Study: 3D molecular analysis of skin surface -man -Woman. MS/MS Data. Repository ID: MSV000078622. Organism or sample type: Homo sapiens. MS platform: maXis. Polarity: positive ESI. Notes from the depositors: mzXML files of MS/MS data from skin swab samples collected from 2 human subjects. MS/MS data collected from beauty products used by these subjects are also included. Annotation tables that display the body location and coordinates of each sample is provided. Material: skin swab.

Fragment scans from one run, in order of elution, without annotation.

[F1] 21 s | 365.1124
| m/z | rel. int. |
|---|---|
| 233.1123 | 100 |
| 239.0506 | 98 |
| 132.1039 | 96 |
| 166.0455 | 96 |
| 237.0761 | 96 |
| 267.9957 | 96 |
| 345.0945 | 95 |
| 182.0753 | 93 |
| 116.0718 | 91 |
| 326.1288 | 91 |
| 166.0865 | 89 |
| 317.0885 | 89 |
| 292.0382 | 88 |
| 298.0237 | 86 |

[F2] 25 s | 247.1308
| m/z | rel. int. |
|---|---|
| 247.1269 | 100 |
| 229.1200 | 68 |
| 111.0499 | 67 |
| 188.0678 | 66 |
| 201.1284 | 49 |
| 204.0957 | 45 |
| 213.0732 | 45 |
| 245.1847 | 41 |
| 222.0524 | 41 |
| 107.0843 | 36 |
| 230.1409 | 36 |
| 113.0174 | 35 |
| 202.1005 | 35 |
| 113.1063 | 34 |

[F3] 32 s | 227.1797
| m/z | rel. int. |
|---|---|
| 118.0876 | 100 |
| 209.1062 | 100 |
| 183.1109 | 84 |
| 151.0834 | 50 |
| 187.9016 | 50 |
| 191.0935 | 46 |
| 167.1263 | 43 |
| 225.1381 | 41 |
| 96.0809 | 39 |
| 184.0531 | 39 |
| 146.0356 | 38 |
| 181.0977 | 38 |
| 137.9776 | 37 |
| 211.1118 | 37 |

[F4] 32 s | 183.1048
| m/z | rel. int. |
|---|---|
| 181.0844 | 100 |
| 140.9530 | 87 |
| 167.1014 | 85 |
| 169.0831 | 85 |
| 166.0970 | 84 |
| 127.0898 | 79 |
| 163.0105 | 77 |
| 119.0500 | 74 |
| 165.0609 | 74 |
| 119.0867 | 72 |
| 95.0528 | 69 |
| 114.0567 | 67 |
| 91.0501 | 64 |
| 141.0878 | 59 |

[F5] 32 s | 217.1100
| m/z | rel. int. |
|---|---|
| 215.1031 | 100 |
| 173.1260 | 76 |
| 183.1017 | 72 |
| 139.0151 | 61 |
| 157.0811 | 61 |
| 158.0882 | 59 |
| 126.0978 | 58 |
| 174.9875 | 55 |
| 193.0046 | 51 |
| 197.2245 | 51 |

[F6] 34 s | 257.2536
| m/z | rel. int. |
|---|---|
| 239.1483 | 100 |
| 255.2334 | 31 |
| 255.1304 | 23 |
| 125.0963 | 22 |
| 159.0203 | 22 |
| 223.1007 | 22 |
| 227.1768 | 22 |
| 225.0879 | 21 |
| 241.1076 | 21 |
| 214.0418 | 20 |
| 203.0014 | 19 |
| 255.2621 | 19 |
| 225.1715 | 17 |
| 200.0997 | 17 |

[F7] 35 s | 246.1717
| m/z | rel. int. |
|---|---|
| 229.1156 | 100 |
| 246.1695 | 91 |
| 141.1017 | 59 |
| 201.1227 | 53 |
| 203.1203 | 49 |
| 223.1303 | 47 |
| 155.0697 | 46 |
| 201.0493 | 45 |
| 193.0928 | 44 |
| 143.1065 | 43 |
| 226.7539 | 42 |
| 184.1339 | 40 |
| 227.8972 | 40 |
| 237.0332 | 40 |

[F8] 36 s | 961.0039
| m/z | rel. int. |
|---|---|
| 678.4341 | 100 |
| 957.9884 | 96 |
| 370.1164 | 83 |
| 448.9262 | 83 |
| 188.0760 | 80 |
| 399.9104 | 78 |
| 793.0375 | 56 |
| 621.2166 | 52 |
| 692.5443 | 50 |
| 737.8639 | 44 |
| 769.7672 | 44 |
| 236.9291 | 31 |
| 846.9885 | 31 |
| 701.1234 | 30 |

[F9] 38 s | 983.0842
| m/z | rel. int. |
|---|---|
| 921.9994 | 100 |
| 923.0087 | 63 |
| 778.5331 | 39 |
| 791.8837 | 38 |
| 883.0788 | 38 |
| 637.1109 | 35 |
| 826.9698 | 28 |
| 552.9919 | 27 |
| 837.9025 | 27 |
| 849.9279 | 27 |
| 979.9902 | 27 |
| 633.6846 | 26 |
| 420.1065 | 25 |
| 920.8817 | 24 |

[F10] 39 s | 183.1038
| m/z | rel. int. |
|---|---|
| 153.0572 | 100 |
| 165.0919 | 99 |
| 165.0522 | 97 |
| 122.0322 | 84 |
| 147.0328 | 66 |
| 156.1472 | 66 |
| 119.1018 | 57 |
| 137.8839 | 56 |
| 139.0290 | 52 |
| 143.9590 | 52 |
| 125.0606 | 51 |
| 109.1038 | 48 |
| 173.0550 | 47 |
| 98.9572 | 46 |

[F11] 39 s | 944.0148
| m/z | rel. int. |
|---|---|
| 750.0612 | 100 |
| 806.0198 | 96 |
| 205.0935 | 87 |
| 792.3483 | 87 |
| 879.8109 | 83 |
| 594.3070 | 81 |
| 819.8538 | 79 |
| 245.0605 | 77 |
| 572.8273 | 77 |
| 712.9931 | 77 |
| 821.8837 | 77 |
| 653.0579 | 72 |
| 793.9681 | 68 |
| 911.1114 | 68 |

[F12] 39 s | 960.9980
| m/z | rel. int. |
|---|---|
| 319.9585 | 100 |
| 784.4356 | 94 |
| 764.9874 | 88 |
| 703.0428 | 84 |
| 157.0836 | 82 |
| 205.0921 | 82 |
| 272.9543 | 78 |
| 475.1989 | 76 |
| 607.8173 | 69 |
| 621.0082 | 69 |
| 534.5266 | 65 |
| 503.0219 | 63 |
| 764.1289 | 61 |
| 739.3621 | 59 |

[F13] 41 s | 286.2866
| m/z | rel. int. |
|---|---|
| 198.0215 | 100 |
| 225.1145 | 95 |
| 253.0725 | 93 |
| 284.1775 | 86 |
| 269.2154 | 79 |
| 269.2481 | 77 |
| 284.2312 | 75 |
| 232.7902 | 73 |
| 240.2336 | 71 |
| 271.2864 | 70 |
| 229.0974 | 66 |
| 234.1099 | 66 |
| 129.0671 | 64 |
| 244.2448 | 64 |

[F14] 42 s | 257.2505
| m/z | rel. int. |
|---|---|
| 239.1485 | 100 |
| 185.1346 | 83 |
| 203.1118 | 66 |
| 255.1213 | 62 |
| 81.0013 | 59 |
| 239.1183 | 57 |
| 156.9739 | 55 |
| 237.2202 | 54 |
| 184.9855 | 53 |
| 242.2491 | 51 |
| 181.0734 | 49 |
| 183.9287 | 49 |
| 241.0425 | 47 |
| 164.8909 | 46 |

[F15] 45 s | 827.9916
| m/z | rel. int. |
|---|---|
| 825.9746 | 100 |
| 212.1212 | 47 |
| 585.8754 | 34 |
| 596.8954 | 29 |
| 826.2079 | 28 |
| 188.0704 | 26 |
| 536.9355 | 26 |
| 823.8871 | 25 |
| 428.0816 | 24 |
| 463.8830 | 24 |
| 309.1682 | 24 |
| 605.6502 | 24 |
| 397.1648 | 23 |
| 627.0333 | 20 |

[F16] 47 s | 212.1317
| m/z | rel. int. |
|---|---|
| 195.1224 | 100 |
| 125.9792 | 42 |
| 170.9693 | 37 |
| 136.9156 | 36 |
| 137.8931 | 35 |
| 124.9670 | 31 |
| 169.9767 | 31 |
| 165.1081 | 30 |
| 154.9853 | 29 |
| 193.1148 | 27 |
| 152.0608 | 7 |
| 198.1251 | 5 |
| 161.9915 | 4 |

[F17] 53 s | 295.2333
| m/z | rel. int. |
|---|---|
| 293.2430 | 100 |
| 160.1312 | 45 |
| 268.1198 | 20 |
| 97.0954 | 20 |
| 160.0712 | 17 |
| 161.1303 | 17 |
| 279.2210 | 17 |
| 210.1234 | 15 |
| 278.0218 | 14 |
| 243.9653 | 14 |
| 293.1036 | 13 |
| 195.9771 | 13 |
| 276.2294 | 13 |
| 277.0305 | 12 |

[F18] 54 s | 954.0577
| m/z | rel. int. |
|---|---|
| 922.0046 | 100 |
| 752.9861 | 36 |
| 223.0918 | 34 |
| 795.9553 | 34 |
| 447.8478 | 32 |
| 791.5201 | 30 |
| 907.9432 | 28 |
| 206.1011 | 27 |
| 631.4274 | 27 |
| 542.7302 | 27 |
| 104.0682 | 26 |
| 911.4186 | 25 |
| 359.0891 | 24 |
| 798.3658 | 24 |

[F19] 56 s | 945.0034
| m/z | rel. int. |
|---|---|
| 481.6902 | 100 |
| 815.0070 | 98 |
| 383.0700 | 80 |
| 789.7634 | 80 |
| 655.9050 | 76 |
| 763.8494 | 76 |
| 785.0500 | 74 |
| 597.9668 | 72 |
| 848.9485 | 63 |
| 807.4284 | 61 |
| 825.7692 | 61 |
| 501.1764 | 59 |
| 694.8307 | 59 |
| 666.0049 | 56 |

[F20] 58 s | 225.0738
| m/z | rel. int. |
|---|---|
| 223.0919 | 100 |
| 137.9729 | 81 |
| 114.0971 | 74 |
| 180.0708 | 74 |
| 209.1581 | 72 |
| 125.0941 | 71 |
| 120.0835 | 65 |
| 180.1082 | 65 |
| 183.0932 | 65 |
| 142.9781 | 64 |
| 187.0188 | 64 |
| 191.1844 | 62 |
| 175.0323 | 59 |
| 189.0984 | 59 |

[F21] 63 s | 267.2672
| m/z | rel. int. |
|---|---|
| 177.0183 | 100 |
| 188.0657 | 91 |
| 118.0659 | 89 |
| 265.1331 | 86 |
| 127.1099 | 84 |
| 252.1365 | 84 |
| 205.0367 | 77 |
| 169.0131 | 75 |
| 229.2151 | 75 |
| 265.1689 | 73 |
| 146.0572 | 68 |
| 265.1008 | 48 |
| 209.0774 | 39 |
| 172.9687 | 30 |

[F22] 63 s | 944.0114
| m/z | rel. int. |
|---|---|
| 694.8145 | 100 |
| 303.1063 | 92 |
| 823.4940 | 88 |
| 227.0809 | 86 |
| 725.4401 | 82 |
| 451.0163 | 73 |
| 137.1162 | 67 |
| 915.1534 | 59 |
| 731.1439 | 57 |
| 814.1204 | 55 |
| 318.2842 | 53 |
| 489.8925 | 53 |
| 696.0216 | 53 |
| 507.9039 | 49 |

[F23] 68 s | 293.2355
| m/z | rel. int. |
|---|---|
| 161.1323 | 100 |
| 160.1373 | 86 |
| 291.2363 | 58 |
| 110.0706 | 49 |
| 273.1156 | 49 |
| 162.1466 | 47 |
| 273.2293 | 47 |
| 120.0812 | 46 |
| 150.0479 | 44 |
| 251.0284 | 43 |
| 291.0759 | 43 |
| 116.1062 | 42 |
| 131.0487 | 41 |
| 142.1273 | 41 |

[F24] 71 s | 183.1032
| m/z | rel. int. |
|---|---|
| 183.0992 | 100 |
| 141.9588 | 26 |
| 157.0986 | 21 |
| 111.9662 | 20 |
| 170.0314 | 20 |
| 128.0653 | 16 |
| 144.8498 | 16 |
| 112.9507 | 15 |
| 123.1163 | 15 |
| 164.0716 | 14 |
| 139.9787 | 13 |

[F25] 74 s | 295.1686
| m/z | rel. int. |
|---|---|
| 160.1303 | 100 |
| 293.1379 | 52 |
| 114.0927 | 51 |
| 279.1477 | 50 |
| 116.9354 | 47 |
| 135.0453 | 45 |
| 160.0535 | 42 |
| 134.9042 | 41 |
| 200.0517 | 40 |
| 161.1405 | 39 |
| 293.2442 | 37 |
| 257.2456 | 34 |
| 195.1421 | 31 |
| 291.8887 | 23 |

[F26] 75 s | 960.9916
| m/z | rel. int. |
|---|---|
| 183.0957 | 100 |
| 693.8076 | 98 |
| 225.0640 | 93 |
| 400.9500 | 93 |
| 693.8495 | 87 |
| 841.0165 | 87 |
| 455.2314 | 85 |
| 703.3547 | 80 |
| 501.1493 | 78 |
| 801.4614 | 72 |
| 960.9879 | 72 |
| 872.2893 | 65 |
| 905.8573 | 65 |
| 647.7798 | 59 |

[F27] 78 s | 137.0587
| m/z | rel. int. |
|---|---|
| 121.0436 | 100 |
| 121.0121 | 70 |
| 94.0213 | 67 |

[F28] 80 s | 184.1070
| m/z | rel. int. |
|---|---|
| 130.0936 | 100 |
| 112.9519 | 87 |
| 122.9619 | 82 |
| 156.1348 | 78 |
| 165.0917 | 78 |
| 155.0326 | 75 |
| 113.9610 | 73 |
| 172.1035 | 71 |
| 116.9721 | 69 |
| 153.0516 | 69 |
| 128.9791 | 66 |
| 165.0086 | 64 |
| 170.0782 | 64 |
| 182.0899 | 62 |

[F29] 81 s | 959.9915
| m/z | rel. int. |
|---|---|
| 337.2012 | 100 |
| 847.0353 | 83 |
| 480.9868 | 64 |
| 829.9199 | 62 |
| 288.2383 | 60 |
| 948.0204 | 57 |
| 356.0670 | 55 |
| 424.8968 | 55 |
| 699.8701 | 53 |
| 577.5624 | 49 |
| 593.1532 | 41 |
| 602.8966 | 34 |
| 647.9216 | 17 |
| 150.0601 | 9 |

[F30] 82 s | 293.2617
| m/z | rel. int. |
|---|---|
| 148.0240 | 100 |
| 235.0429 | 100 |
| 144.0103 | 82 |
| 134.9944 | 80 |
| 273.0728 | 72 |
| 160.1321 | 69 |
| 291.0887 | 69 |
| 161.1329 | 67 |
| 238.9246 | 67 |
| 187.9833 | 66 |
| 142.1321 | 64 |
| 144.1297 | 64 |
| 205.0338 | 64 |
| 157.0837 | 62 |

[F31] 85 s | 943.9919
| m/z | rel. int. |
|---|---|
| 943.9915 | 100 |
| 387.9265 | 14 |
| 745.0062 | 14 |
| 232.0197 | 14 |
| 343.1216 | 13 |
| 449.5505 | 12 |
| 796.4319 | 12 |
| 565.3687 | 12 |
| 834.1158 | 11 |
| 651.4772 | 10 |
| 765.8126 | 10 |
| 353.1324 | 10 |
| 250.0895 | 10 |
| 571.7513 | 9 |

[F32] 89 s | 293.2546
| m/z | rel. int. |
|---|---|
| 160.1353 | 100 |
| 291.0825 | 63 |
| 166.0892 | 46 |
| 236.8956 | 44 |
| 211.1111 | 43 |
| 142.1203 | 40 |
| 185.9343 | 39 |
| 148.0458 | 38 |
| 273.0696 | 38 |
| 157.0439 | 38 |
| 183.0957 | 37 |
| 207.0665 | 34 |
| 202.1205 | 34 |
| 179.0656 | 32 |

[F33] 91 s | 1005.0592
| m/z | rel. int. |
|---|---|
| 943.9901 | 100 |
| 945.9933 | 45 |
| 944.9800 | 42 |
| 943.1431 | 31 |
| 732.8400 | 29 |
| 649.5133 | 27 |
| 383.0853 | 26 |
| 833.1625 | 26 |
| 209.0745 | 25 |
| 943.8093 | 23 |
| 763.2220 | 22 |
| 850.4678 | 21 |
| 877.9235 | 21 |
| 888.9377 | 21 |

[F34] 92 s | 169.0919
| m/z | rel. int. |
|---|---|
| 110.9703 | 100 |
| 154.0331 | 82 |
| 151.0906 | 79 |
| 141.0509 | 77 |
| 110.0330 | 70 |
| 130.0118 | 67 |
| 149.0281 | 61 |
| 152.9851 | 56 |
| 149.9650 | 53 |

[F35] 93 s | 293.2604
| m/z | rel. int. |
|---|---|
| 160.1335 | 100 |
| 165.0520 | 39 |
| 207.0277 | 37 |
| 115.0791 | 35 |
| 134.0364 | 28 |
| 182.0770 | 28 |
| 206.9933 | 26 |
| 235.0642 | 26 |
| 139.0361 | 24 |
| 235.0838 | 23 |
| 248.9076 | 23 |
| 137.0975 | 22 |
| 242.9466 | 22 |
| 140.1036 | 21 |

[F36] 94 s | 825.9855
| m/z | rel. int. |
|---|---|
| 274.9273 | 100 |
| 637.0953 | 96 |
| 552.8979 | 92 |
| 407.8855 | 87 |
| 357.9506 | 85 |
| 355.9127 | 83 |
| 111.9746 | 77 |
| 454.9253 | 72 |
| 705.0070 | 72 |
| 318.1170 | 70 |
| 559.9255 | 70 |
| 695.9631 | 70 |
| 235.0610 | 68 |
| 779.0601 | 68 |

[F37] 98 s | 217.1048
| m/z | rel. int. |
|---|---|
| 217.1023 | 100 |
| 123.0477 | 57 |
| 201.0801 | 40 |
| 124.9224 | 37 |
| 201.1140 | 37 |
| 179.1048 | 36 |
| 132.0025 | 35 |
| 99.0459 | 34 |
| 144.0755 | 33 |
| 149.0959 | 33 |
| 191.0185 | 33 |
| 119.0864 | 32 |
| 183.0982 | 31 |
| 174.9870 | 28 |

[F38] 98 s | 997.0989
| m/z | rel. int. |
|---|---|
| 923.0223 | 100 |
| 565.9785 | 44 |
| 787.8942 | 43 |
| 922.0195 | 42 |
| 845.8060 | 39 |
| 602.2114 | 38 |
| 957.9097 | 38 |
| 388.8751 | 38 |
| 453.9447 | 36 |
| 944.0641 | 34 |
| 523.9635 | 33 |
| 677.9728 | 33 |
| 921.9586 | 33 |
| 761.4125 | 32 |

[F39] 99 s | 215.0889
| m/z | rel. int. |
|---|---|
| 135.9067 | 100 |
| 99.0461 | 93 |
| 155.0744 | 85 |
| 213.1628 | 82 |
| 144.0744 | 80 |
| 213.1047 | 80 |
| 172.9761 | 69 |
| 113.9437 | 67 |
| 177.9586 | 62 |

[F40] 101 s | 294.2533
| m/z | rel. int. |
|---|---|
| 294.2549 | 100 |
| 160.1369 | 81 |
| 253.1544 | 51 |
| 130.9983 | 49 |
| 211.0701 | 49 |
| 120.0816 | 48 |
| 102.0917 | 45 |
| 195.7983 | 45 |
| 261.2098 | 45 |
| 221.1129 | 43 |
| 143.1157 | 42 |
| 161.1373 | 42 |
| 136.0761 | 39 |
| 278.2599 | 39 |

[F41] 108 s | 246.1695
| m/z | rel. int. |
|---|---|
| 246.1693 | 100 |
| 140.0587 | 31 |
| 184.0960 | 29 |
| 174.0329 | 28 |
| 145.0558 | 24 |
| 176.9674 | 24 |
| 135.8211 | 24 |
| 132.0987 | 23 |
| 215.9296 | 23 |
| 198.0132 | 22 |
| 178.9213 | 22 |
| 203.1174 | 21 |
| 228.0955 | 21 |
| 189.0763 | 18 |

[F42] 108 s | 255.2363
| m/z | rel. int. |
|---|---|
| 219.2079 | 100 |
| 239.1453 | 58 |
| 237.2141 | 50 |
| 237.2723 | 41 |
| 239.1752 | 39 |
| 164.8117 | 36 |
| 181.0466 | 34 |
| 195.0669 | 33 |
| 193.0873 | 31 |
| 194.0536 | 31 |
| 237.1129 | 31 |
| 102.0638 | 30 |
| 149.1228 | 30 |
| 134.9596 | 30 |

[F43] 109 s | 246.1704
| m/z | rel. int. |
|---|---|
| 246.1664 | 100 |
| 185.9911 | 68 |
| 130.0049 | 61 |
| 227.1676 | 58 |
| 226.1758 | 53 |
| 228.1165 | 53 |
| 151.0661 | 52 |
| 206.0380 | 52 |
| 155.0721 | 49 |
| 188.0787 | 49 |
| 209.1549 | 49 |
| 191.1370 | 48 |
| 123.0831 | 47 |
| 234.9939 | 47 |

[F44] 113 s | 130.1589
| m/z | rel. int. |
|---|---|
| 113.9651 | 100 |
| 114.1075 | 69 |
| 110.9722 | 24 |

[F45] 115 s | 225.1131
| m/z | rel. int. |
|---|---|
| 223.0954 | 100 |
| 225.1107 | 84 |
| 123.0853 | 38 |
| 170.1220 | 32 |
| 176.1738 | 32 |
| 157.9905 | 31 |
| 209.0080 | 31 |
| 209.0425 | 30 |
| 120.9112 | 29 |
| 143.9605 | 28 |
| 183.0281 | 26 |
| 207.0990 | 26 |
| 127.1120 | 25 |
| 177.0493 | 25 |

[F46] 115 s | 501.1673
| m/z | rel. int. |
|---|---|
| 223.0944 | 100 |
| 137.0624 | 83 |
| 473.0059 | 83 |
| 304.1322 | 80 |
| 303.1058 | 74 |
| 197.0732 | 63 |
| 499.1768 | 63 |
| 296.9251 | 57 |
| 387.2758 | 56 |
| 485.2204 | 52 |
| 437.1009 | 48 |
| 163.0940 | 24 |
| 442.8868 | 9 |

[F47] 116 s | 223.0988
| m/z | rel. int. |
|---|---|
| 174.0416 | 100 |
| 196.0659 | 81 |
| 172.0954 | 79 |
| 114.9509 | 78 |
| 163.0762 | 74 |
| 112.9560 | 65 |
| 203.0606 | 60 |
| 221.0766 | 59 |
| 164.9879 | 57 |
| 218.0168 | 26 |
| 91.0405 | 16 |

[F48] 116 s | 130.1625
| m/z | rel. int. |
|---|---|
| 110.9722 | 100 |
| 76.9006 | 90 |
| 113.9587 | 20 |

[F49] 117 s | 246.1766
| m/z | rel. int. |
|---|---|
| 129.1010 | 100 |
| 187.0946 | 91 |
| 151.0709 | 85 |
| 160.1288 | 80 |
| 142.0892 | 72 |
| 165.9838 | 72 |
| 206.1265 | 71 |
| 214.1638 | 71 |
| 229.1094 | 71 |
| 142.9660 | 68 |
| 208.1401 | 63 |
| 211.2034 | 63 |
| 155.0324 | 60 |
| 185.0991 | 60 |

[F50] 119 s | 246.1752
| m/z | rel. int. |
|---|---|
| 246.1719 | 100 |
| 162.1118 | 31 |
| 139.0547 | 24 |
| 187.0619 | 21 |
| 244.0675 | 21 |
| 169.0801 | 18 |
| 209.0598 | 17 |
| 228.1735 | 17 |
| 153.0883 | 17 |
| 209.1836 | 17 |
| 164.9598 | 16 |
| 211.1339 | 13 |
| 187.1000 | 12 |
| 244.1328 | 12 |

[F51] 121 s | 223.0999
| m/z | rel. int. |
|---|---|
| 223.0963 | 100 |
| 207.1354 | 31 |
| 130.0503 | 25 |
| 221.0659 | 25 |
| 203.0490 | 24 |
| 141.9540 | 22 |
| 183.1036 | 21 |
| 183.9583 | 20 |
| 93.0665 | 18 |
| 176.0683 | 18 |
| 182.9824 | 18 |
| 205.0906 | 18 |
| 108.0420 | 16 |
| 176.0332 | 16 |

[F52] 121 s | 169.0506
| m/z | rel. int. |
|---|---|
| 167.1037 | 100 |
| 141.0544 | 82 |
| 151.0370 | 56 |
| 128.9790 | 54 |
| 108.0192 | 52 |
| 167.0239 | 52 |
| 111.0063 | 46 |
| 143.0588 | 43 |
| 149.0207 | 38 |
| 110.9744 | 34 |
| 131.0827 | 34 |

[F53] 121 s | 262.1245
| m/z | rel. int. |
|---|---|
| 170.0598 | 100 |
| 219.9252 | 47 |
| 222.9994 | 47 |
| 211.1369 | 44 |
| 201.0718 | 43 |
| 113.0576 | 42 |
| 206.9960 | 42 |
| 144.0842 | 41 |
| 99.0423 | 40 |
| 174.0486 | 39 |
| 129.1078 | 37 |
| 159.0779 | 37 |
| 260.0824 | 37 |
| 127.0784 | 35 |

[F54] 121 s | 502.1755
| m/z | rel. int. |
|---|---|
| 137.0573 | 100 |
| 292.1061 | 82 |
| 285.1109 | 77 |
| 299.0208 | 75 |
| 212.0981 | 73 |
| 301.0789 | 73 |
| 369.1214 | 70 |
| 500.2803 | 70 |
| 202.9557 | 68 |
| 138.0591 | 65 |
| 304.2608 | 63 |
| 340.9903 | 63 |
| 125.0650 | 60 |
| 223.0915 | 60 |

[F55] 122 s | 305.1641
| m/z | rel. int. |
|---|---|
| 137.0620 | 100 |
| 289.0699 | 98 |
| 138.0578 | 88 |
| 129.8439 | 72 |
| 183.0687 | 72 |
| 194.9724 | 67 |
| 303.1326 | 65 |
| 212.0866 | 61 |
| 212.9454 | 61 |
| 286.1404 | 54 |
| 170.0495 | 53 |
| 206.1069 | 51 |
| 248.0731 | 51 |
| 273.1155 | 48 |

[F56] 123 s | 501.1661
| m/z | rel. int. |
|---|---|
| 501.1593 | 100 |
| 219.0614 | 13 |
| 241.1415 | 10 |
| 407.1585 | 10 |
| 453.2207 | 9 |
| 317.0107 | 9 |
| 241.1075 | 9 |
| 425.1018 | 8 |
| 251.1135 | 8 |
| 298.0960 | 8 |
| 344.8306 | 8 |
| 395.0104 | 8 |
| 403.1447 | 8 |
| 395.1805 | 8 |

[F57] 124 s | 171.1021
| m/z | rel. int. |
|---|---|
| 132.0004 | 100 |
| 155.1098 | 97 |
| 124.0810 | 81 |
| 123.0810 | 75 |
| 131.8381 | 75 |
| 141.0545 | 71 |
| 169.0450 | 71 |
| 111.0122 | 65 |
| 106.0652 | 63 |
| 109.0976 | 60 |
| 154.9607 | 48 |

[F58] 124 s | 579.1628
| m/z | rel. int. |
|---|---|
| 427.0990 | 100 |
| 289.0719 | 86 |
| 295.0833 | 60 |
| 247.0659 | 53 |
| 409.0924 | 53 |
| 292.0859 | 49 |
| 287.0500 | 47 |
| 508.0875 | 46 |
| 535.1159 | 44 |
| 148.0457 | 42 |
| 301.0771 | 42 |
| 318.1314 | 42 |
| 123.0435 | 41 |
| 291.0846 | 41 |

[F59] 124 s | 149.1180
| m/z | rel. int. |
|---|---|
| 120.1030 | 100 |
| 119.0193 | 96 |
| 135.1007 | 75 |
| 97.0755 | 72 |
| 134.9574 | 53 |
| 115.0364 | 49 |

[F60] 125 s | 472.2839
| m/z | rel. int. |
|---|---|
| 349.1941 | 100 |
| 389.0602 | 100 |
| 230.0836 | 93 |
| 324.2841 | 89 |
| 455.2379 | 89 |
| 383.0540 | 87 |
| 147.0714 | 83 |
| 193.1261 | 83 |
| 416.1305 | 83 |
| 289.1139 | 81 |
| 305.1642 | 81 |
| 435.0400 | 80 |
| 207.0993 | 78 |
| 247.1273 | 78 |

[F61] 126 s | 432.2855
| m/z | rel. int. |
|---|---|
| 415.2533 | 100 |
| 426.1857 | 53 |
| 402.8609 | 39 |
| 233.0759 | 35 |
| 353.0090 | 35 |
| 305.1503 | 33 |
| 256.1625 | 33 |
| 417.1013 | 33 |
| 430.7271 | 33 |
| 185.0749 | 32 |
| 345.1004 | 32 |
| 110.0685 | 31 |
| 277.1064 | 31 |
| 225.1206 | 30 |

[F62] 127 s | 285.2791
| m/z | rel. int. |
|---|---|
| 283.1549 | 100 |
| 283.1192 | 57 |
| 285.2769 | 46 |
| 131.1078 | 33 |
| 183.1037 | 31 |
| 265.2529 | 26 |
| 267.0420 | 26 |
| 251.1323 | 25 |
| 233.1335 | 24 |
| 243.0520 | 24 |
| 223.0886 | 23 |
| 141.1135 | 22 |
| 209.1837 | 22 |
| 269.1208 | 22 |

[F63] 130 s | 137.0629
| m/z | rel. int. |
|---|---|
| 137.0593 | 100 |
| 94.0386 | 63 |
| 122.0344 | 47 |
| 96.9677 | 35 |

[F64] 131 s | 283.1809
| m/z | rel. int. |
|---|---|
| 177.1140 | 100 |
| 133.0817 | 75 |
| 281.1362 | 66 |
| 190.2331 | 60 |
| 238.0750 | 57 |
| 155.0748 | 53 |
| 243.0491 | 53 |
| 159.1032 | 52 |
| 195.0699 | 52 |
| 170.0522 | 51 |
| 231.2838 | 51 |
| 243.2319 | 50 |
| 264.1088 | 49 |
| 257.1192 | 48 |

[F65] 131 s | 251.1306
| m/z | rel. int. |
|---|---|
| 251.1267 | 100 |
| 217.1084 | 29 |
| 127.0741 | 18 |
| 163.1121 | 18 |
| 249.0742 | 17 |
| 99.0385 | 16 |
| 148.0289 | 16 |
| 184.0584 | 16 |
| 198.1114 | 16 |
| 147.9417 | 13 |
| 137.1302 | 13 |
| 120.0835 | 12 |
| 249.1276 | 12 |

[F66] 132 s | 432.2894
| m/z | rel. int. |
|---|---|
| 415.2549 | 100 |
| 233.0758 | 53 |
| 113.1126 | 50 |
| 155.0845 | 49 |
| 422.4387 | 44 |
| 260.7859 | 43 |
| 341.0675 | 43 |
| 197.0789 | 41 |
| 133.0818 | 40 |
| 158.0980 | 38 |
| 167.0780 | 38 |
| 416.2499 | 38 |
| 320.9061 | 37 |
| 342.9999 | 37 |

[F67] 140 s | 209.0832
| m/z | rel. int. |
|---|---|
| 209.0813 | 100 |
| 169.0544 | 27 |
| 193.1372 | 25 |
| 192.1345 | 25 |
| 164.0410 | 23 |
| 163.1043 | 22 |
| 127.8357 | 21 |
| 99.0443 | 21 |
| 192.0159 | 21 |
| 121.0822 | 19 |
| 121.0646 | 17 |
| 111.0751 | 17 |
| 207.0649 | 17 |
| 139.0760 | 16 |

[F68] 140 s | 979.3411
| m/z | rel. int. |
|---|---|
| 501.1586 | 100 |
| 502.1582 | 35 |
| 503.1716 | 12 |
| 922.0017 | 12 |
| 347.1369 | 11 |
| 303.0854 | 10 |
| 199.1154 | 10 |
| 201.0099 | 10 |
| 500.6815 | 10 |
| 917.0506 | 10 |
| 355.1624 | 10 |
| 485.6771 | 10 |
| 786.1649 | 10 |
| 393.1931 | 9 |

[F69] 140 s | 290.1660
| m/z | rel. int. |
|---|---|
| 226.1470 | 100 |
| 160.1360 | 89 |
| 125.0963 | 50 |
| 95.0857 | 49 |
| 227.1421 | 46 |
| 95.0430 | 46 |
| 241.0395 | 46 |
| 273.2274 | 44 |
| 139.0359 | 42 |
| 272.1527 | 40 |
| 230.1513 | 38 |
| 229.1247 | 37 |
| 103.0514 | 37 |
| 244.1501 | 37 |

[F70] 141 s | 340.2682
| m/z | rel. int. |
|---|---|
| 322.2507 | 100 |
| 113.1042 | 49 |
| 111.0814 | 48 |
| 338.1373 | 45 |
| 256.1402 | 44 |
| 255.9078 | 40 |
| 269.0523 | 40 |
| 244.9951 | 39 |
| 317.1311 | 39 |
| 265.9666 | 38 |
| 114.0927 | 37 |
| 323.2504 | 37 |
| 323.9831 | 34 |
| 274.0767 | 34 |

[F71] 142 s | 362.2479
| m/z | rel. int. |
|---|---|
| 360.1076 | 100 |
| 292.1640 | 95 |
| 274.0898 | 88 |
| 185.0694 | 81 |
| 171.1438 | 76 |
| 304.0873 | 76 |
| 173.0628 | 73 |
| 207.1078 | 73 |
| 265.1394 | 73 |
| 265.9794 | 73 |
| 128.1125 | 67 |
| 285.0539 | 64 |
| 181.0573 | 63 |
| 258.1635 | 63 |

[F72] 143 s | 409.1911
| m/z | rel. int. |
|---|---|
| 409.1858 | 100 |
| 193.0845 | 20 |
| 250.0769 | 20 |
| 279.1142 | 19 |
| 406.7529 | 19 |
| 106.0263 | 18 |
| 391.3323 | 18 |
| 255.2682 | 17 |
| 382.6683 | 17 |
| 223.0708 | 16 |
| 207.0362 | 16 |
| 215.0561 | 16 |
| 263.1599 | 16 |
| 116.0675 | 15 |

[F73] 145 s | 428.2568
| m/z | rel. int. |
|---|---|
| 411.2212 | 100 |
| 412.2260 | 46 |
| 327.2330 | 29 |
| 161.0621 | 26 |
| 366.1299 | 26 |
| 102.1120 | 25 |
| 399.0710 | 23 |
| 171.9911 | 22 |
| 95.0876 | 22 |
| 243.1396 | 22 |
| 396.2691 | 20 |
| 99.0443 | 19 |
| 375.1799 | 19 |
| 253.1866 | 19 |

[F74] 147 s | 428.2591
| m/z | rel. int. |
|---|---|
| 411.2210 | 100 |
| 412.2256 | 24 |
| 401.6591 | 14 |
| 315.7678 | 14 |
| 144.8927 | 12 |
| 344.9559 | 12 |
| 426.3332 | 12 |
| 199.1068 | 11 |
| 383.2016 | 11 |
| 119.0843 | 11 |
| 385.0700 | 11 |
| 209.1663 | 10 |
| 375.2182 | 10 |
| 132.8248 | 10 |

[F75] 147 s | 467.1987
| m/z | rel. int. |
|---|---|
| 281.1440 | 100 |
| 462.7134 | 95 |
| 418.5044 | 91 |
| 287.1483 | 88 |
| 353.2031 | 85 |
| 314.0937 | 82 |
| 283.1554 | 80 |
| 442.1500 | 80 |
| 379.1064 | 79 |
| 279.1402 | 74 |
| 183.0604 | 73 |
| 234.0855 | 70 |
| 177.0520 | 68 |
| 367.7079 | 68 |

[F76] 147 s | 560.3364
| m/z | rel. int. |
|---|---|
| 543.3029 | 100 |
| 544.3063 | 52 |
| 551.9200 | 41 |
| 393.1926 | 39 |
| 256.9624 | 37 |
| 151.0342 | 35 |
| 337.1130 | 35 |
| 526.1893 | 35 |
| 454.6959 | 34 |
| 154.1589 | 33 |
| 177.1117 | 33 |
| 275.0790 | 33 |
| 405.2128 | 33 |
| 155.0795 | 32 |

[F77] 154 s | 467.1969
| m/z | rel. int. |
|---|---|
| 467.1964 | 100 |
| 323.9257 | 36 |
| 430.2256 | 36 |
| 300.1047 | 33 |
| 96.9657 | 32 |
| 239.0937 | 32 |
| 451.3329 | 31 |
| 138.0615 | 30 |
| 463.8557 | 30 |
| 283.1552 | 30 |
| 155.0697 | 28 |
| 287.1612 | 28 |
| 153.1180 | 27 |
| 255.0806 | 27 |

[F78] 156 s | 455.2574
| m/z | rel. int. |
|---|---|
| 267.1573 | 100 |
| 451.2059 | 73 |
| 177.1152 | 67 |
| 363.1465 | 65 |
| 423.1423 | 64 |
| 305.1621 | 63 |
| 428.2133 | 60 |
| 425.1261 | 59 |
| 242.0538 | 58 |
| 443.2137 | 58 |
| 352.2090 | 57 |
| 311.0959 | 56 |
| 242.1250 | 54 |
| 359.1790 | 54 |

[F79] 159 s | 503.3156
| m/z | rel. int. |
|---|---|
| 133.0828 | 100 |
| 489.3056 | 64 |
| 495.5685 | 64 |
| 465.1827 | 61 |
| 97.9677 | 59 |
| 194.9890 | 58 |
| 271.1225 | 58 |
| 290.0281 | 53 |
| 256.0955 | 52 |
| 178.1155 | 50 |
| 265.1329 | 50 |
| 462.1187 | 48 |
| 206.1265 | 47 |
| 267.1133 | 47 |

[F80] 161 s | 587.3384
| m/z | rel. int. |
|---|---|
| 261.1375 | 100 |
| 585.6271 | 98 |
| 305.1535 | 85 |
| 349.1776 | 75 |
| 181.0493 | 72 |
| 133.0813 | 65 |
| 411.1946 | 59 |
| 195.0865 | 58 |
| 167.0727 | 55 |
| 501.9909 | 53 |
| 463.2058 | 51 |
| 495.1564 | 51 |
| 567.1252 | 47 |
| 359.1450 | 46 |

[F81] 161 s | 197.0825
| m/z | rel. int. |
|---|---|
| 197.0792 | 100 |
| 195.0973 | 51 |
| 195.1362 | 46 |
| 105.0326 | 43 |
| 177.0096 | 43 |
| 154.0353 | 40 |
| 165.0518 | 37 |
| 151.1222 | 35 |
| 106.0692 | 34 |
| 137.0647 | 32 |
| 150.9706 | 31 |
| 135.0775 | 30 |
| 163.0736 | 30 |
| 181.0920 | 30 |

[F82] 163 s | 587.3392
| m/z | rel. int. |
|---|---|
| 177.1129 | 100 |
| 181.0524 | 90 |
| 544.8456 | 68 |
| 584.7092 | 67 |
| 570.1768 | 65 |
| 99.0541 | 54 |
| 585.6201 | 54 |
| 539.1882 | 53 |
| 543.8983 | 53 |
| 467.4991 | 52 |
| 553.4548 | 52 |
| 556.6196 | 52 |
| 581.2936 | 52 |
| 133.0832 | 51 |

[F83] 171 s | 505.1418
| m/z | rel. int. |
|---|---|
| 210.1547 | 100 |
| 167.0419 | 68 |
| 502.0176 | 60 |
| 331.1687 | 59 |
| 341.0930 | 59 |
| 199.0646 | 57 |
| 206.0978 | 57 |
| 214.1929 | 57 |
| 271.0798 | 57 |
| 343.1655 | 56 |
| 213.1928 | 54 |
| 207.0847 | 53 |
| 133.0909 | 51 |
| 267.1620 | 51 |

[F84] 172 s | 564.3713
| m/z | rel. int. |
|---|---|
| 547.3339 | 100 |
| 548.3336 | 24 |
| 133.0829 | 19 |
| 177.1061 | 18 |
| 265.1620 | 14 |
| 544.2973 | 11 |
| 167.0648 | 10 |
| 265.8656 | 10 |
| 562.1653 | 9 |
| 325.2018 | 9 |
| 415.2413 | 9 |
| 321.1199 | 9 |
| 561.3057 | 8 |
| 550.3453 | 8 |

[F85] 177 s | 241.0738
| m/z | rel. int. |
|---|---|
| 239.0896 | 100 |
| 181.0476 | 68 |
| 182.0520 | 49 |
| 159.0657 | 38 |
| 239.1391 | 31 |
| 228.0892 | 21 |
| 141.0968 | 20 |
| 129.0535 | 19 |
| 175.1108 | 19 |
| 187.0754 | 19 |
| 207.0760 | 19 |
| 125.0960 | 18 |
| 189.0842 | 18 |
| 155.1042 | 18 |

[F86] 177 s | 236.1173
| m/z | rel. int. |
|---|---|
| 159.0662 | 100 |
| 217.1074 | 88 |
| 219.0951 | 40 |
| 160.0702 | 31 |
| 91.9714 | 30 |
| 178.0729 | 29 |
| 171.0499 | 27 |
| 98.0169 | 26 |
| 236.1177 | 25 |
| 180.0596 | 24 |
| 153.8353 | 23 |
| 100.9668 | 23 |
| 132.9554 | 20 |
| 159.8996 | 20 |

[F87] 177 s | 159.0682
| m/z | rel. int. |
|---|---|
| 141.1039 | 100 |
| 97.9676 | 89 |
| 113.0426 | 79 |
| 131.0553 | 76 |
| 118.0570 | 71 |
| 141.9539 | 68 |
| 97.0714 | 48 |

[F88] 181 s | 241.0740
| m/z | rel. int. |
|---|---|
| 181.0471 | 100 |
| 225.1501 | 59 |
| 199.0674 | 47 |
| 205.0277 | 45 |
| 213.0119 | 45 |
| 159.0652 | 43 |
| 187.0718 | 42 |
| 107.0854 | 42 |
| 123.0389 | 42 |
| 170.8548 | 41 |
| 239.0876 | 41 |
| 239.1334 | 38 |
| 189.9939 | 38 |
| 125.0983 | 37 |

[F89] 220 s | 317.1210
| m/z | rel. int. |
|---|---|
| 157.0362 | 100 |
| 183.9961 | 96 |
| 275.0782 | 94 |
| 269.3396 | 91 |
| 223.0975 | 87 |
| 287.1072 | 79 |
| 192.0544 | 76 |
| 299.1517 | 76 |
| 113.0618 | 75 |
| 101.9110 | 73 |
| 297.1711 | 73 |
| 133.0658 | 72 |
| 227.0596 | 70 |
| 245.1664 | 70 |

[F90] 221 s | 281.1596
| m/z | rel. int. |
|---|---|
| 211.0746 | 100 |
| 279.1322 | 93 |
| 131.0485 | 68 |
| 225.0935 | 65 |
| 107.0465 | 63 |
| 189.0898 | 61 |
| 79.0269 | 57 |
| 197.0855 | 56 |
| 255.9967 | 56 |
| 183.0874 | 55 |
| 183.1413 | 53 |
| 221.1132 | 53 |
| 188.0158 | 49 |
| 247.2460 | 49 |

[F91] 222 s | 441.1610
| m/z | rel. int. |
|---|---|
| 441.1552 | 100 |
| 133.0851 | 48 |
| 439.2335 | 35 |
| 439.2467 | 32 |
| 245.1195 | 30 |
| 344.1321 | 23 |
| 144.0770 | 22 |
| 199.1208 | 22 |
| 331.7158 | 22 |
| 155.0955 | 22 |
| 353.1657 | 22 |
| 177.1088 | 21 |
| 290.1365 | 21 |
| 124.0809 | 21 |
